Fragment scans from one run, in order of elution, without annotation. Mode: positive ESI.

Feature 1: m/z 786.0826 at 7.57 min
[
125.000; 3%
184.074; 100%
264.268; 4%
588.570; 8%
605.604; 9%
606.581; 9%
623.615; 9%
767.650; 11%
768.636; 23%
783.631; 4%
]

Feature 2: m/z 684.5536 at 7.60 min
[
293.229; 4%
311.237; 9%
339.289; 89%
341.305; 6%
383.314; 4%
385.272; 16%
649.513; 11%
649.576; 35%
667.522; 17%
684.551; 100%
]

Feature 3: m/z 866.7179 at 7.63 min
[
59.063; 2%
184.073; 2%
262.051; 3%
262.253; 1%
610.589; 2%
628.600; 8%
681.580; 1%
790.648; 21%
808.661; 6%
866.715; 100%
]

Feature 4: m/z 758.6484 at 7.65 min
[
184.074; 7%
266.285; 2%
284.296; 6%
302.306; 2%
312.327; 3%
560.579; 3%
578.588; 65%
596.598; 100%
740.642; 2%
758.645; 60%
]

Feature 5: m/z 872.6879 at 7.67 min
[
184.074; 5%
687.628; 100%
814.635; 32%
]

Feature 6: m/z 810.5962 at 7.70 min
[
184.074; 2%
284.296; 2%
605.547; 3%
612.604; 2%
627.530; 10%
630.617; 36%
648.627; 53%
751.523; 15%
792.657; 8%
810.597; 100%
]

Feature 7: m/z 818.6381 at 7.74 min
[
264.268; 7%
591.589; 5%
602.586; 5%
603.590; 27%
620.596; 7%
621.599; 35%
760.584; 8%
783.651; 100%
801.662; 41%
818.647; 8%
]

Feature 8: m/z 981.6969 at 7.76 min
[
184.073; 14%
787.666; 100%
788.620; 3%
981.690; 20%
]

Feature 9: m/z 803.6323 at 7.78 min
[
184.074; 9%
264.269; 8%
265.272; 8%
603.588; 10%
604.594; 11%
605.595; 21%
621.600; 9%
622.604; 11%
623.608; 25%
785.660; 100%
]

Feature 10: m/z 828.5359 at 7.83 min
[
264.269; 7%
265.272; 6%
628.601; 5%
629.604; 9%
630.608; 25%
647.615; 9%
648.619; 29%
666.633; 5%
768.518; 27%
810.670; 100%
]

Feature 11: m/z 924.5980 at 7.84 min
[
184.074; 3%
195.037; 21%
339.290; 13%
392.292; 10%
589.551; 9%
628.596; 3%
730.574; 50%
739.652; 4%
866.663; 30%
924.598; 100%
]

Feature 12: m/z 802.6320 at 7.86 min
[
184.073; 21%
264.268; 5%
265.272; 5%
603.589; 5%
604.592; 16%
621.597; 6%
622.605; 20%
640.618; 7%
784.654; 59%
802.635; 100%
]

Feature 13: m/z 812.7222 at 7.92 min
[
264.270; 15%
265.273; 14%
266.277; 6%
613.611; 6%
614.615; 17%
630.618; 8%
631.621; 17%
632.623; 50%
650.635; 7%
794.673; 100%
]

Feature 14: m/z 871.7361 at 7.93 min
[
184.074; 20%
766.652; 5%
784.664; 2%
795.678; 5%
813.682; 100%
871.738; 39%
]

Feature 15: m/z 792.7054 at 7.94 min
[
252.270; 11%
264.269; 100%
282.280; 12%
444.332; 4%
600.605; 10%
612.607; 71%
614.622; 21%
630.616; 37%
790.124; 6%
]

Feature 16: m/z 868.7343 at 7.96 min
[
59.063; 5%
264.269; 5%
612.605; 5%
630.617; 18%
648.628; 3%
792.668; 40%
810.679; 11%
865.946; 2%
868.729; 100%
]

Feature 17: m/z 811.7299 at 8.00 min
[
264.270; 17%
265.274; 13%
601.611; 5%
612.607; 5%
613.610; 26%
615.626; 5%
630.618; 15%
631.619; 65%
649.632; 11%
793.669; 100%
]

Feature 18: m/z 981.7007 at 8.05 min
[
184.074; 14%
787.665; 100%
813.679; 2%
981.695; 22%
]

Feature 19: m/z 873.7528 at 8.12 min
[
184.073; 18%
624.624; 2%
688.630; 22%
815.697; 100%
]

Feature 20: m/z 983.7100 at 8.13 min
[
184.073; 14%
788.620; 4%
789.607; 11%
789.679; 100%
983.707; 21%
]

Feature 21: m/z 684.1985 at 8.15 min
[
207.032; 2%
221.084; 6%
267.003; 2%
281.055; 4%
295.101; 2%
341.019; 21%
355.070; 11%
400.988; 2%
429.089; 32%
684.198; 100%
]

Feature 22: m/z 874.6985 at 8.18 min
[
184.075; 11%
689.641; 90%
816.644; 100%
]

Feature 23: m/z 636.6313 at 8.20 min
[
59.064; 5%
252.267; 3%
264.268; 47%
282.280; 7%
588.602; 3%
600.607; 9%
618.614; 100%
636.628; 75%
]

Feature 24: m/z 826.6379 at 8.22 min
[
184.074; 4%
264.269; 5%
265.274; 4%
628.625; 7%
645.632; 4%
646.638; 21%
664.648; 6%
685.609; 85%
808.687; 63%
826.642; 100%
]

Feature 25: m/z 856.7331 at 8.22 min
[
59.064; 3%
264.269; 4%
618.616; 10%
658.638; 7%
659.594; 5%
676.647; 8%
780.670; 23%
798.676; 6%
838.701; 27%
856.729; 100%
]

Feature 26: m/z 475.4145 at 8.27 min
[
57.075; 5%
107.050; 53%
149.060; 100%
163.111; 32%
167.070; 56%
195.034; 10%
205.123; 15%
419.350; 65%
419.378; 4%
475.411; 54%
]

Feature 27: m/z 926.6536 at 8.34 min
[
184.073; 9%
448.345; 5%
508.365; 9%
866.629; 7%
868.673; 100%
926.651; 38%
]

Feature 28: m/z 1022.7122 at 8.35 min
[
116.968; 2%
184.072; 2%
195.036; 28%
630.616; 4%
648.631; 5%
794.659; 1%
810.679; 15%
827.698; 2%
828.690; 19%
1022.708; 100%
]

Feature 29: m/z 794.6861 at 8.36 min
[
252.269; 2%
264.269; 19%
282.279; 3%
521.382; 2%
602.622; 2%
614.622; 17%
616.637; 5%
632.632; 9%
792.130; 2%
794.680; 100%
]

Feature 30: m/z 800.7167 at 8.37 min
[
184.073; 4%
284.295; 4%
354.374; 3%
602.615; 4%
620.632; 63%
638.643; 100%
659.592; 10%
782.660; 9%
]

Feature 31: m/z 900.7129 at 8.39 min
[
184.073; 10%
264.267; 4%
632.630; 6%
633.635; 14%
715.656; 7%
794.685; 10%
795.686; 44%
812.689; 6%
813.696; 22%
842.660; 100%
]

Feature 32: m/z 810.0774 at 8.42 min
[
264.270; 51%
390.277; 40%
392.293; 39%
421.371; 75%
612.610; 45%
630.617; 100%
648.631; 36%
669.612; 44%
792.648; 52%
792.687; 67%
]

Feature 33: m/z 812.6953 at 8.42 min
[
264.268; 20%
282.279; 8%
602.621; 11%
614.618; 37%
616.636; 12%
632.628; 80%
650.640; 16%
794.678; 100%
796.529; 8%
812.689; 16%
]

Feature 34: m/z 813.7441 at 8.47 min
[
184.074; 11%
264.268; 18%
265.272; 14%
614.621; 6%
615.624; 28%
617.640; 6%
632.632; 18%
633.633; 67%
651.645; 12%
795.683; 100%
]

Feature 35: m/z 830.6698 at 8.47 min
[
184.074; 24%
632.633; 5%
633.634; 5%
650.642; 40%
668.652; 68%
689.634; 7%
795.687; 13%
812.692; 3%
813.698; 9%
830.663; 100%
]

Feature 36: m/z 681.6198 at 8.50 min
[
59.063; 9%
381.300; 49%
382.303; 61%
409.330; 60%
410.334; 85%
548.474; 27%
575.500; 12%
576.504; 100%
663.645; 11%
664.551; 9%
]

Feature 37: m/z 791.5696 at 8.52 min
[
116.968; 5%
184.072; 10%
185.076; 2%
195.036; 100%
594.590; 3%
606.551; 16%
]

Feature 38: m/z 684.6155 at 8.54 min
[
88.078; 23%
385.318; 4%
386.324; 7%
409.329; 4%
410.335; 4%
412.338; 5%
575.496; 7%
579.513; 4%
666.669; 5%
684.606; 100%
]

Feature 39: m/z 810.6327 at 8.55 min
[
184.074; 3%
264.270; 6%
392.292; 5%
419.351; 15%
612.606; 3%
630.615; 12%
661.611; 5%
669.615; 7%
792.665; 23%
810.629; 100%
]

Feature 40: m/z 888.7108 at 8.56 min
[
184.072; 11%
703.655; 25%
830.659; 100%
888.699; 42%
]

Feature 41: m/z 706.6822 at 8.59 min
[
59.063; 7%
184.073; 7%
263.236; 7%
407.314; 75%
409.331; 100%
435.346; 56%
573.486; 64%
601.517; 71%
689.571; 18%
706.674; 43%
]

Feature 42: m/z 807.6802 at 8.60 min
[
59.063; 4%
184.073; 12%
185.075; 2%
339.294; 2%
666.628; 4%
683.598; 2%
692.659; 2%
749.609; 3%
790.656; 2%
807.673; 100%
]

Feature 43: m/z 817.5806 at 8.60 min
[
125.000; 5%
184.074; 100%
185.077; 26%
186.078; 9%
637.658; 5%
653.661; 3%
654.664; 4%
655.668; 9%
799.694; 7%
815.083; 10%
]

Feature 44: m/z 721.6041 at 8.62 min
[
59.063; 14%
184.073; 1%
321.203; 1%
321.214; 1%
377.241; 1%
580.550; 1%
606.551; 15%
661.523; 2%
704.508; 1%
721.600; 100%
]

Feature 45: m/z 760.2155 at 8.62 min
[
184.074; 60%
281.052; 6%
283.052; 4%
341.015; 3%
355.074; 2%
431.086; 4%
503.108; 3%
504.108; 3%
505.108; 9%
760.218; 100%
]

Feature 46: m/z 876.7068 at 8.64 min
[
184.074; 14%
689.640; 5%
690.645; 8%
691.651; 48%
817.712; 3%
818.667; 100%
841.720; 5%
859.727; 5%
870.695; 4%
]

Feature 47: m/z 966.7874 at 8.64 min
[
280.264; 11%
282.280; 49%
308.298; 25%
561.518; 8%
587.541; 28%
691.649; 7%
700.516; 15%
818.647; 8%
906.604; 8%
966.783; 100%
]

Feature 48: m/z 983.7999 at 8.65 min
[
280.267; 9%
282.280; 44%
308.296; 23%
561.521; 15%
587.538; 30%
589.551; 6%
700.527; 11%
789.614; 21%
966.786; 100%
983.800; 9%
]

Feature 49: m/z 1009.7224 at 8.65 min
[
184.074; 13%
308.296; 46%
310.313; 2%
587.537; 27%
726.539; 8%
815.697; 100%
992.803; 59%
1009.726; 20%
]

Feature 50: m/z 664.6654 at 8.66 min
[
59.064; 18%
264.271; 21%
282.280; 6%
341.303; 7%
549.489; 6%
628.643; 6%
629.524; 8%
646.648; 45%
647.461; 3%
664.667; 100%
]

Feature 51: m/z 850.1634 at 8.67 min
[
184.073; 3%
504.348; 4%
562.422; 3%
563.425; 1%
634.655; 1%
661.610; 3%
662.610; 2%
709.595; 1%
796.590; 1%
850.166; 100%
]

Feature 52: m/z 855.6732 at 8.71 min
[
184.074; 19%
661.610; 2%
683.593; 7%
714.644; 11%
807.582; 14%
839.690; 3%
840.691; 3%
844.677; 100%
845.680; 9%
855.675; 53%
]

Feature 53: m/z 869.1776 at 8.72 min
[
184.073; 51%
685.602; 12%
807.587; 11%
809.589; 16%
834.600; 10%
844.674; 82%
845.676; 73%
866.655; 100%
867.661; 90%
869.174; 36%
]

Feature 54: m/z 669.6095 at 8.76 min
[
59.064; 56%
282.281; 13%
369.299; 12%
395.315; 23%
396.324; 34%
397.350; 16%
550.491; 39%
564.499; 30%
578.527; 26%
651.648; 100%
]

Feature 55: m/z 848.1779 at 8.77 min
[
184.074; 100%
185.077; 31%
186.079; 21%
662.615; 22%
663.620; 18%
789.615; 4%
792.623; 5%
829.711; 14%
844.676; 26%
845.675; 7%
]

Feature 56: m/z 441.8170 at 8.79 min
[
86.096; 2%
163.016; 4%
293.180; 21%
321.210; 100%
322.213; 3%
339.219; 9%
379.288; 14%
407.317; 4%
424.437; 2%
441.819; 47%
]

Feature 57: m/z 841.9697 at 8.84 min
[
184.074; 6%
264.269; 12%
265.273; 7%
292.301; 3%
643.657; 13%
645.672; 2%
660.663; 7%
661.668; 41%
679.679; 6%
823.719; 100%
]

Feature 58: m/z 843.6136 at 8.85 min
[
184.073; 100%
185.076; 5%
265.272; 6%
645.661; 6%
649.562; 7%
661.668; 7%
662.667; 7%
663.672; 19%
702.642; 11%
825.723; 76%
]

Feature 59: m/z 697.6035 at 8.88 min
[
59.063; 34%
384.318; 11%
410.338; 16%
549.485; 13%
599.535; 13%
679.591; 11%
679.670; 63%
679.686; 40%
679.713; 26%
697.601; 100%
]

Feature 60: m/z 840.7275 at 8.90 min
[
264.269; 20%
292.300; 2%
630.654; 2%
642.652; 13%
644.670; 2%
660.663; 44%
678.671; 5%
781.617; 2%
822.715; 100%
840.720; 51%
]

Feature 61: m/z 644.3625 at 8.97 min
[
341.305; 11%
342.309; 20%
343.312; 12%
607.565; 6%
608.568; 22%
609.569; 100%
627.581; 3%
]

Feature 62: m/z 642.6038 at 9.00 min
[
267.269; 8%
341.303; 55%
607.560; 100%
608.600; 11%
608.969; 9%
609.177; 15%
609.369; 16%
609.554; 11%
625.573; 7%
642.598; 8%
]

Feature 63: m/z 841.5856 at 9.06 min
[
184.074; 45%
217.018; 60%
647.555; 100%
656.570; 3%
661.669; 4%
815.692; 4%
816.713; 3%
823.709; 7%
838.684; 4%
841.580; 59%
]

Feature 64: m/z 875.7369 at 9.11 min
[
184.074; 53%
185.077; 19%
186.078; 13%
689.642; 9%
690.647; 100%
817.651; 4%
858.694; 3%
870.695; 3%
872.913; 4%
873.713; 3%
]

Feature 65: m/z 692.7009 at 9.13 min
[
59.063; 15%
577.518; 88%
634.645; 3%
675.595; 2%
692.702; 100%
]

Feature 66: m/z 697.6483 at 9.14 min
[
59.065; 6%
397.333; 26%
398.335; 38%
410.343; 7%
423.346; 37%
424.350; 68%
577.519; 16%
578.519; 100%
592.537; 20%
599.505; 7%
]

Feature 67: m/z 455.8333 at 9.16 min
[
163.015; 4%
321.210; 100%
322.217; 3%
339.224; 9%
407.320; 20%
408.331; 2%
445.276; 2%
455.833; 26%
]

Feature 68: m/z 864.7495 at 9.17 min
[
547.470; 24%
549.486; 26%
573.486; 46%
575.499; 100%
577.515; 6%
591.501; 6%
601.516; 6%
829.725; 52%
847.739; 19%
864.760; 64%
]

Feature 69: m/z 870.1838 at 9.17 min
[
184.073; 100%
807.582; 8%
844.674; 47%
845.678; 32%
846.681; 6%
848.696; 5%
866.662; 47%
867.661; 44%
867.725; 6%
870.183; 25%
]

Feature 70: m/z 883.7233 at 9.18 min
[
184.074; 13%
689.645; 2%
711.626; 8%
835.618; 13%
872.708; 100%
873.711; 9%
]

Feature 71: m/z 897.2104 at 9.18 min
[
184.074; 44%
711.625; 34%
713.632; 33%
835.612; 28%
837.623; 55%
872.714; 57%
873.714; 52%
894.689; 100%
895.696; 62%
897.205; 28%
]

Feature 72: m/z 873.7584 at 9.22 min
[
86.098; 3%
125.000; 9%
184.073; 100%
184.851; 3%
184.964; 6%
185.076; 36%
608.463; 4%
609.467; 6%
690.643; 3%
870.910; 32%
]

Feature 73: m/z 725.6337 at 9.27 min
[
59.063; 16%
100.112; 1%
341.299; 2%
542.491; 3%
553.503; 1%
627.537; 4%
665.648; 1%
690.641; 2%
708.590; 1%
725.636; 100%
]

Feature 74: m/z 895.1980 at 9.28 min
[
146.982; 12%
184.074; 4%
689.640; 25%
690.644; 9%
711.625; 73%
712.627; 29%
835.616; 100%
836.620; 54%
873.714; 3%
895.192; 28%
]

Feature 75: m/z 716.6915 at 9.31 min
[
59.063; 37%
339.287; 1%
716.689; 100%
]

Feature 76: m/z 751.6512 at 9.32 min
[
59.063; 16%
323.231; 1%
351.255; 6%
379.280; 2%
578.523; 1%
579.518; 1%
580.531; 1%
691.551; 11%
691.578; 2%
751.651; 100%
]

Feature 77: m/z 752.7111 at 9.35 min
[
59.063; 12%
100.113; 22%
351.256; 5%
361.272; 8%
437.361; 7%
589.557; 8%
611.527; 8%
692.546; 7%
709.511; 21%
752.708; 100%
]

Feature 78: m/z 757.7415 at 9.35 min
[
83.087; 4%
100.113; 40%
184.073; 2%
337.236; 3%
338.242; 5%
577.584; 2%
675.589; 29%
697.585; 9%
739.629; 5%
757.742; 100%
]

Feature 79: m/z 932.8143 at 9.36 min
[
184.074; 7%
873.711; 13%
874.714; 100%
894.691; 2%
]

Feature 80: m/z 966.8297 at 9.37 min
[
264.268; 10%
401.289; 2%
530.526; 6%
548.538; 18%
566.549; 3%
948.818; 100%
966.824; 52%
]

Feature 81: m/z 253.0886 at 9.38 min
[
59.063; 44%
88.938; 3%
114.953; 3%
116.969; 73%
134.979; 6%
152.989; 3%
195.037; 100%
253.089; 11%
]

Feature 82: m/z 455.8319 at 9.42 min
[
86.099; 3%
124.999; 3%
163.014; 3%
321.210; 100%
322.214; 6%
339.218; 6%
339.241; 2%
407.321; 21%
425.324; 3%
455.833; 38%
]

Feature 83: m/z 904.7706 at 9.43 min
[
184.074; 9%
577.522; 4%
587.506; 4%
605.482; 5%
719.678; 3%
845.688; 3%
846.689; 100%
869.753; 10%
894.685; 3%
904.765; 87%
]

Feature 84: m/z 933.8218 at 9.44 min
[
59.063; 6%
184.074; 3%
874.716; 9%
875.719; 54%
894.688; 3%
895.696; 3%
911.677; 2%
933.815; 100%
]

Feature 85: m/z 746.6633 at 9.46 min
[
184.073; 48%
203.179; 7%
287.238; 19%
361.271; 17%
425.400; 100%
552.607; 59%
605.551; 97%
711.616; 13%
711.646; 7%
729.633; 36%
]

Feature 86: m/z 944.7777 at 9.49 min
[
184.073; 7%
341.305; 5%
359.316; 10%
483.386; 5%
491.371; 6%
553.300; 5%
569.333; 23%
599.500; 8%
799.664; 5%
886.725; 100%
]

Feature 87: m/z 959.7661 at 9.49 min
[
59.063; 30%
184.073; 7%
814.663; 3%
872.710; 100%
894.700; 3%
901.737; 14%
956.730; 4%
956.797; 3%
]

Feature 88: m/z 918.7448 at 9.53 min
[
573.485; 10%
575.505; 6%
601.516; 89%
603.529; 44%
619.521; 6%
773.651; 6%
860.701; 13%
865.764; 6%
883.770; 100%
901.779; 10%
]

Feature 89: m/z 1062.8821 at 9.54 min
[
427.307; 4%
600.572; 7%
602.585; 2%
618.580; 13%
620.596; 5%
626.587; 3%
636.590; 3%
644.596; 3%
1044.877; 100%
1062.878; 78%
]

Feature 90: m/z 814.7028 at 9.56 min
[
184.074; 93%
197.082; 48%
517.425; 50%
543.441; 45%
547.469; 48%
573.486; 62%
575.503; 34%
599.503; 35%
796.680; 26%
797.643; 100%
]

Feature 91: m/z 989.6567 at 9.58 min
[
116.967; 3%
195.036; 53%
217.018; 3%
795.645; 89%
872.702; 3%
894.531; 3%
894.708; 4%
908.525; 8%
954.607; 5%
989.658; 100%
]

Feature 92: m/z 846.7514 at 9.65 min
[
100.113; 10%
184.074; 60%
185.077; 5%
661.612; 100%
788.616; 12%
829.670; 3%
]

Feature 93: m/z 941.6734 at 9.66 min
[
116.968; 4%
195.036; 100%
711.621; 7%
747.604; 4%
795.641; 5%
835.606; 8%
835.636; 7%
894.686; 16%
924.787; 6%
941.676; 92%
]

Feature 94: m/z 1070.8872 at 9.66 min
[
264.268; 2%
366.372; 3%
367.374; 2%
394.404; 2%
395.406; 2%
590.558; 2%
604.601; 3%
1052.884; 27%
1053.895; 12%
1070.884; 100%
]

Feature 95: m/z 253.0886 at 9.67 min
[
59.063; 43%
88.939; 2%
114.953; 3%
116.969; 76%
134.979; 6%
152.989; 2%
195.037; 100%
253.091; 10%
]

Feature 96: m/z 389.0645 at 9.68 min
[
116.969; 28%
134.978; 4%
152.990; 2%
195.036; 100%
371.054; 20%
389.065; 5%
]

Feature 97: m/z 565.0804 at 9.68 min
[
116.969; 3%
195.036; 26%
268.950; 4%
310.996; 4%
329.007; 11%
353.046; 4%
371.054; 100%
565.083; 8%
]

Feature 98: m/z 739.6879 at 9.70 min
[
59.063; 17%
439.382; 6%
465.393; 13%
466.394; 20%
552.493; 6%
552.510; 9%
578.518; 6%
634.566; 5%
729.637; 13%
739.677; 100%
]

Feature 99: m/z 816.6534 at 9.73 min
[
517.424; 30%
519.439; 94%
521.455; 41%
545.455; 100%
571.471; 38%
573.486; 80%
575.502; 27%
599.502; 35%
601.517; 29%
799.679; 43%
]

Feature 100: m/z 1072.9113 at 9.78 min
[
264.269; 4%
427.305; 1%
610.592; 2%
612.610; 2%
624.627; 4%
628.600; 12%
630.619; 4%
646.611; 3%
1054.898; 61%
1072.904; 100%
]

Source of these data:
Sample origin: Mus musculus
Sample: treatment: control diet; genotype: db/+ heterozygote; material: sciatic nerve; time: 36 weeks of age; strain: BL6 (C57BL/6J); method: QTOF positive mode
Project: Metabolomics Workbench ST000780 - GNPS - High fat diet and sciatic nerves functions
